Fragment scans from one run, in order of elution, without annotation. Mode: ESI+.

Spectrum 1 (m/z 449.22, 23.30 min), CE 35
#peak_mz	height
431.17	230
413.24	33
329.11	197
317.98	55
246.12	1000
229.16	172
228.35	71
203.93	232
167.94	38
132.91	77

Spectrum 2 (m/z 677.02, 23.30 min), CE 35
#peak_mz	height
668.25	492
659.02	142
640.30	141
638.96	341
631.37	200
595.12	528
578.79	869
570.10	130
560.57	212
545.14	444
544.33	177
514.30	1000
507.03	236
503.22	248
484.06	167
471.44	716
461.50	224
432.98	296
432.29	212
388.85	118
301.14	235

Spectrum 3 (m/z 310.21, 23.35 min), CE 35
#peak_mz	height
293.14	1000
253.09	113
236.06	195
222.14	63

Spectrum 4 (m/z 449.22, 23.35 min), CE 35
#peak_mz	height
431.16	294
413.23	41
336.15	49
329.16	207
246.14	1000
228.99	203
204.03	299
167.98	62
132.98	73

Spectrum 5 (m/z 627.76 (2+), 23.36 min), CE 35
#peak_mz	height
1108.36	71
976.28	68
806.39	56
784.34	44
674.08	96
660.10	63
652.24	54
609.93	106
595.11	62
561.66	1000
554.21	50
546.64	44
529.77	42
527.74	117
509.89	43
488.49	453
481.34	81
465.21	46
449.24	465
407.48	111
326.60	58
204.17	43

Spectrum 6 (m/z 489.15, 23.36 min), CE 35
#peak_mz	height
471.20	616
470.26	1000
350.17	37
342.02	77
326.53	47
308.18	46
244.97	59

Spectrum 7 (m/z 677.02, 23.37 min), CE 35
#peak_mz	height
658.86	348
645.23	441
640.96	461
632.15	368
617.94	154
613.01	338
585.25	215
494.42	452
433.12	1000
432.17	248
341.02	113
286.29	113

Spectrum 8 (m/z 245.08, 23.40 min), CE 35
#peak_mz	height
112.87	1000

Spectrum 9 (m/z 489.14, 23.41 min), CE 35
#peak_mz	height
479.49	70
472.14	39
471.33	859
470.26	1000
350.14	80
342.10	81
313.90	36
261.19	32
245.15	136

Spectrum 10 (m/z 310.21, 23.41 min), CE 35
#peak_mz	height
293.11	1000
253.08	115
236.14	190
222.02	59

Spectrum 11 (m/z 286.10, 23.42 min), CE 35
#peak_mz	height
268.09	107
250.02	102
152.00	56
123.86	1000

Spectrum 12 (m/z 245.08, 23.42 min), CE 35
#peak_mz	height
237.01	33
229.12	102
228.02	609
218.07	50
215.88	47
209.82	48
202.02	39
199.93	90
186.10	39
174.10	60
156.02	177
132.90	32
113.93	882
112.90	1000
83.85	63

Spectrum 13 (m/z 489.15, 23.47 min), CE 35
#peak_mz	height
472.41	86
471.25	987
470.24	1000
373.11	39
356.61	38
350.49	33
342.12	210
314.15	34
244.93	108

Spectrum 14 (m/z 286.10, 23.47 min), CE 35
#peak_mz	height
268.11	140
250.00	131
151.89	50
123.92	1000

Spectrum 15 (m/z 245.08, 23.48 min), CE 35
#peak_mz	height
230.88	36
229.08	128
228.11	555
217.97	71
210.07	42
204.08	42
200.05	32
185.90	91
180.14	44
173.80	41
156.04	172
142.02	37
133.04	53
116.85	30
113.85	915
112.83	1000

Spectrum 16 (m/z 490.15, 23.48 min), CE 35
#peak_mz	height
473.39	89
472.31	687
471.24	1000
458.45	63
445.99	85
410.58	52
376.24	51
367.31	71
359.43	103
343.18	160
342.08	127
315.09	46
308.16	73
298.03	65
277.13	79
263.18	44
247.86	66
245.84	97
245.04	120
244.21	190
232.09	76
229.01	39

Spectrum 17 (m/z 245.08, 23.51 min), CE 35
#peak_mz	height
112.89	1000

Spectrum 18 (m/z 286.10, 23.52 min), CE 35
#peak_mz	height
268.10	122
250.06	127
152.01	54
123.93	1000

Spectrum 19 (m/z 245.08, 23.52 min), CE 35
#peak_mz	height
239.73	31
228.99	107
228.13	590
217.88	32
200.09	63
155.99	149
113.93	874
112.94	1000
83.99	75

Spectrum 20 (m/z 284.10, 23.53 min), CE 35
#peak_mz	height
151.94	1000

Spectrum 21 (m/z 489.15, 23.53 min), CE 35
#peak_mz	height
472.43	257
471.25	1000
463.21	67
454.28	37
448.18	85
433.20	41
377.83	64
359.32	43
358.33	165
356.20	49
344.18	47
343.21	109
342.03	94
308.00	47
276.95	174
260.10	37
251.99	38
245.95	88
244.98	65
227.33	40
214.18	45
186.17	45

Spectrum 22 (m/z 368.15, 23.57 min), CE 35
#peak_mz	height
236.97	83
156.04	74
131.98	1000

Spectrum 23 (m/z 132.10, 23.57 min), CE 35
#peak_mz	height
85.84	1000

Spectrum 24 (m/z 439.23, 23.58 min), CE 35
#peak_mz	height
422.15	31
307.92	1000
290.10	428
272.11	47

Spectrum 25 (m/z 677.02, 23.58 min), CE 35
#peak_mz	height
659.04	1000
616.15	454
554.76	954
544.39	758
543.16	956
532.87	613
484.51	200
471.55	141
454.67	259
433.06	219
300.13	551

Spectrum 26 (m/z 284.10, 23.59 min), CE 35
#peak_mz	height
151.93	1000

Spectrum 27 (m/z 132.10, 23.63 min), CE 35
#peak_mz	height
85.84	1000

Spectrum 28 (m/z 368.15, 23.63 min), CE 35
#peak_mz	height
237.03	61
155.85	50
131.93	1000

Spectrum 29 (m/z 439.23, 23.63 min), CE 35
#peak_mz	height
422.15	46
307.91	1000
289.97	338
271.92	61

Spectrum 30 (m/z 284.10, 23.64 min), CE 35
#peak_mz	height
151.90	1000

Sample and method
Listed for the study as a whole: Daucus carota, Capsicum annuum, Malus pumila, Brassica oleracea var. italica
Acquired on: LTQ-FT (Thermo Fisher Scientific)
Run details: tissue: fruit; organism: Solanum melongena; isolate: KDRI2022_SE62_KP006
Title: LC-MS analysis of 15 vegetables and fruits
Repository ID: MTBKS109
